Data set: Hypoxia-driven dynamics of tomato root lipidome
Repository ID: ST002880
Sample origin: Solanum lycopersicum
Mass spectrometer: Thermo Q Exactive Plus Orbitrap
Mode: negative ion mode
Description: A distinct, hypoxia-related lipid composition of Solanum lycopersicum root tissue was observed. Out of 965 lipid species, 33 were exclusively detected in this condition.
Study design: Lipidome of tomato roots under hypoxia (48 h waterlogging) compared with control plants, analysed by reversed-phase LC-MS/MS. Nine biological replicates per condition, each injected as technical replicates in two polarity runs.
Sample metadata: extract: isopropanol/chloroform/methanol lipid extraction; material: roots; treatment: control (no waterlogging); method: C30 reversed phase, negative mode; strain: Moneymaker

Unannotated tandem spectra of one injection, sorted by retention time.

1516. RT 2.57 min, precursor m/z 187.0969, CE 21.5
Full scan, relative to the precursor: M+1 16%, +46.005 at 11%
strong (>30%): 125.0959 187.0969
medium (5-30%): 70.9043 70.9085 113.9249 142.8972 158.8922 159.8927
weak (<5%): 97.9297 98.9378 99.9244 100.9324 115.9194 116.9272 141.1273 143.8978 162.1084 175.9409

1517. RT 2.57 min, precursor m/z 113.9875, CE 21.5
strong (>30%): 68.9942 69.9976 97.9299
medium (5-30%): 53.0616 56.0521 67.9792 113.9878

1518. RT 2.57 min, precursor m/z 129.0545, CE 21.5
strong (>30%): 69.0156
medium (5-30%): 84.9836 85.0280 99.9244 129.0546
weak (<5%): 101.0229 115.9189

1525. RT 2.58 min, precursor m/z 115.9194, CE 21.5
strong (>30%): 115.9194
medium (5-30%): 99.9244
weak (<5%): 70.4290 70.4332

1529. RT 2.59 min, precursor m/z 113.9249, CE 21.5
strong (>30%): 113.9249
medium (5-30%): 68.9942 69.9976 97.9299
weak (<5%): 100.8574

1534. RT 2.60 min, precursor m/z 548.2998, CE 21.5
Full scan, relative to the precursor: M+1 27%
strong (>30%): 279.2331 548.2995
weak (<5%): 502.2583

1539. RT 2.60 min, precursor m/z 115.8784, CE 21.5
strong (>30%): 99.9244
medium (5-30%): 115.8788

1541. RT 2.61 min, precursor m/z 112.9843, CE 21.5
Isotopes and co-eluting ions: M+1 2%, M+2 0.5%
strong (>30%): 68.9943
medium (5-30%): 112.9843

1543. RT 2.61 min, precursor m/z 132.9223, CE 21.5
strong (>30%): 115.9194
medium (5-30%): 100.9322 132.9222
weak (<5%): 116.9200

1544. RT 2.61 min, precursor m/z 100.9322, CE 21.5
strong (>30%): 100.9322
weak (<5%): 83.9292

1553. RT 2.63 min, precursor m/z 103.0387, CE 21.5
strong (>30%): 57.0331 100.9246 103.0387
medium (5-30%): 70.0914 87.8642 92.1091 99.9246

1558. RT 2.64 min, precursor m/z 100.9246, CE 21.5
strong (>30%): 100.9246
weak (<5%): 83.9294

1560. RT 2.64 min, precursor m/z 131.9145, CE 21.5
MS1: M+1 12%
strong (>30%): 115.9194
medium (5-30%): 99.9244 100.9321

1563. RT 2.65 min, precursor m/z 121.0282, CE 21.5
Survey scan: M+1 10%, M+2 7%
strong (>30%): 121.0282
medium (5-30%): 70.9624
weak (<5%): 100.9247 108.8700 117.0518

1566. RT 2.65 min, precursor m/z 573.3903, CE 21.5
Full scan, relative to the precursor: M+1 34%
strong (>30%): 288.2925 513.3688
medium (5-30%): 288.2602
weak (<5%): 57.0420

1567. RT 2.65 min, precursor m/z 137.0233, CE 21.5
strong (>30%): 93.0331 137.0233
medium (5-30%): 64.0833 108.0202

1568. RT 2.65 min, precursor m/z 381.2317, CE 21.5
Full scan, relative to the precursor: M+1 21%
strong (>30%): 381.2319
medium (5-30%): 70.1219
weak (<5%): 54.9950 69.4265 97.2669 144.0426 150.3115

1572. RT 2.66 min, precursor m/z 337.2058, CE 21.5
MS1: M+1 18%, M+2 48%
strong (>30%): 337.2057
weak (<5%): 246.8239

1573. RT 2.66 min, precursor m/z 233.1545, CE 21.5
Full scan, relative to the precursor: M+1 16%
strong (>30%): 233.1543
weak (<5%): 83.0488 128.9626 141.1222 174.9751 175.8125 188.9413 189.0429 193.9920

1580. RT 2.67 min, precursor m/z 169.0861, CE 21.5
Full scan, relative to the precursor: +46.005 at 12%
strong (>30%): 125.0959 169.0861
medium (5-30%): 71.0486 123.9459 125.0597 134.8933
weak (<5%): 166.7982

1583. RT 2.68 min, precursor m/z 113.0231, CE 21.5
strong (>30%): 68.9942

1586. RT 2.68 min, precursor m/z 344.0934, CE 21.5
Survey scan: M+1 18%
strong (>30%): 99.9244 115.9193 144.9220 149.9356 193.9259 299.0961
medium (5-30%): 75.8847 87.9081 89.9352 100.9321 117.0123 140.9148 147.9202 148.9178 209.8672 287.7553

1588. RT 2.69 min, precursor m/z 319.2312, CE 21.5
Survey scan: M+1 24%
strong (>30%): 319.2314
weak (<5%): 79.9526 79.9565 106.8718 133.1290

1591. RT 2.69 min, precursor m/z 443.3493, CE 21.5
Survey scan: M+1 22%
strong (>30%): 102.0547
medium (5-30%): 75.0071 79.8958 99.8564 165.1779 193.2166 222.1175 388.7379

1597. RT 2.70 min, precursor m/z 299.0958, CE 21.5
strong (>30%): 69.0079 299.0957
medium (5-30%): 116.9272
weak (<5%): 90.9218 99.9245 100.9329 115.9192 223.1467 255.1041 275.8593 275.9278

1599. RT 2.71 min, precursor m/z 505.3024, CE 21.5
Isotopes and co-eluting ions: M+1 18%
strong (>30%): 505.3028
medium (5-30%): 71.0801 249.0615 255.2332
weak (<5%): 59.0020 94.9710 113.0233 127.8608 210.9834 246.1283 308.1416

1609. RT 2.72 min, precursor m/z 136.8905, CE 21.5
strong (>30%): 136.8906
medium (5-30%): 93.0332
weak (<5%): 85.0834 113.8603

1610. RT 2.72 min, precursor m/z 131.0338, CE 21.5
strong (>30%): 87.0437 99.9242 113.9249
medium (5-30%): 85.0645 98.9375 131.0339
weak (<5%): 59.0121

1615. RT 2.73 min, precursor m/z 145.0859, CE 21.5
strong (>30%): 100.9322 115.9194
medium (5-30%): 99.9242 101.9324 116.9194
weak (<5%): 116.9272

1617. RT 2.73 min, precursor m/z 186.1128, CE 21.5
strong (>30%): 125.0959 186.1128
medium (5-30%): 99.9246 139.8883 158.8923
weak (<5%): 51.0409 127.8884 139.8428 139.9809 141.9041 142.8968 175.8364

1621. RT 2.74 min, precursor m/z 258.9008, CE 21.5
strong (>30%): 200.8583
weak (<5%): 99.9244

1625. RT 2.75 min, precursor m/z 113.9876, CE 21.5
strong (>30%): 68.9942 69.9976 97.9298
medium (5-30%): 71.0792 113.9879
weak (<5%): 66.0859 79.0138 87.1160 93.9521

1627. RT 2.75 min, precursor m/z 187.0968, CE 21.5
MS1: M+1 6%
strong (>30%): 125.0959 187.0969
medium (5-30%): 143.8979 158.8921 159.8928
weak (<5%): 59.0124 98.9377 99.9244 113.9247 115.9196 116.9270 126.0990 141.1276 142.8968 143.1066

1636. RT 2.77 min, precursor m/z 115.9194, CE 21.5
strong (>30%): 115.9194
medium (5-30%): 99.9243

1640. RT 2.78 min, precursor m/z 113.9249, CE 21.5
strong (>30%): 113.9249
medium (5-30%): 68.9942 69.9976 97.9298

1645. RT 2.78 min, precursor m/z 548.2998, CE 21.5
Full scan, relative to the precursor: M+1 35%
strong (>30%): 279.2332 548.2996
medium (5-30%): 60.9234 502.2545
weak (<5%): 194.0229 268.0605 395.6981 517.1327

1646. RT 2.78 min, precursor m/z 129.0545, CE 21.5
strong (>30%): 71.0450 84.9834 85.0280 99.9243
medium (5-30%): 56.0660 71.0421 86.9664 129.0550

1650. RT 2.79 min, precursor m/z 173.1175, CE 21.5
strong (>30%): 99.9244 100.9322 115.9194 116.9272
medium (5-30%): 59.0123 85.9449 111.0801 129.8780 129.9352 173.1174
weak (<5%): 101.9398 147.9465

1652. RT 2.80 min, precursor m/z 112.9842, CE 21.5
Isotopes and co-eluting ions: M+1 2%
strong (>30%): 68.9943
medium (5-30%): 112.9843

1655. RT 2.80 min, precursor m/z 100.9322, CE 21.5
strong (>30%): 100.9322
medium (5-30%): 69.0661
weak (<5%): 83.9294

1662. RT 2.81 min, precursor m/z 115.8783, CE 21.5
strong (>30%): 99.9243

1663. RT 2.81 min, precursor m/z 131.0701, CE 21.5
strong (>30%): 99.9243 113.9249
medium (5-30%): 85.0645 87.0438 131.0701
weak (<5%): 56.8906 66.9695 91.9407

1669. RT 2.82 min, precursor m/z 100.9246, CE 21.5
strong (>30%): 99.9244 100.9246 100.9322
weak (<5%): 100.8984 100.9627 101.0229

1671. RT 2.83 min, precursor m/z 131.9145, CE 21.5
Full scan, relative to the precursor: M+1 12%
strong (>30%): 115.9194
medium (5-30%): 99.9244 100.9321

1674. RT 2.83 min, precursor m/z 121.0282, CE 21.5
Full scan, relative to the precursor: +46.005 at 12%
strong (>30%): 121.0282
weak (<5%): 53.0350 87.0836 94.0284 99.0122 110.1432

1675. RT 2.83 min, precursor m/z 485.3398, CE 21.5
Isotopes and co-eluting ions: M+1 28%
strong (>30%): 288.2928 485.3390
medium (5-30%): 337.2069
weak (<5%): 214.0488

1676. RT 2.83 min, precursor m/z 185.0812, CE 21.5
strong (>30%): 140.8990 141.0908 156.8937 185.0815
medium (5-30%): 66.0725 86.0085 125.0960 139.8879 163.0923

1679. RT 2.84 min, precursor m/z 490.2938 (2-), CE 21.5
strong (>30%): 70.4550 293.2490 490.2946
medium (5-30%): 70.4593 193.9261 222.3051 297.8677 298.8662 341.8580 656.7879 665.1213
weak (<5%): 88.7973

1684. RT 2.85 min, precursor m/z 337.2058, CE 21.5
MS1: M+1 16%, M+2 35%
strong (>30%): 337.2057
weak (<5%): 246.8230

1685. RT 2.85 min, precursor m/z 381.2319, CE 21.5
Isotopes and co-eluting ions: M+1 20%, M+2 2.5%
strong (>30%): 381.2318
weak (<5%): 70.1907

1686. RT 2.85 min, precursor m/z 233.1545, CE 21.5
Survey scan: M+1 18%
strong (>30%): 233.1543
medium (5-30%): 69.0207
weak (<5%): 69.0249 83.0488 177.9567 188.9418
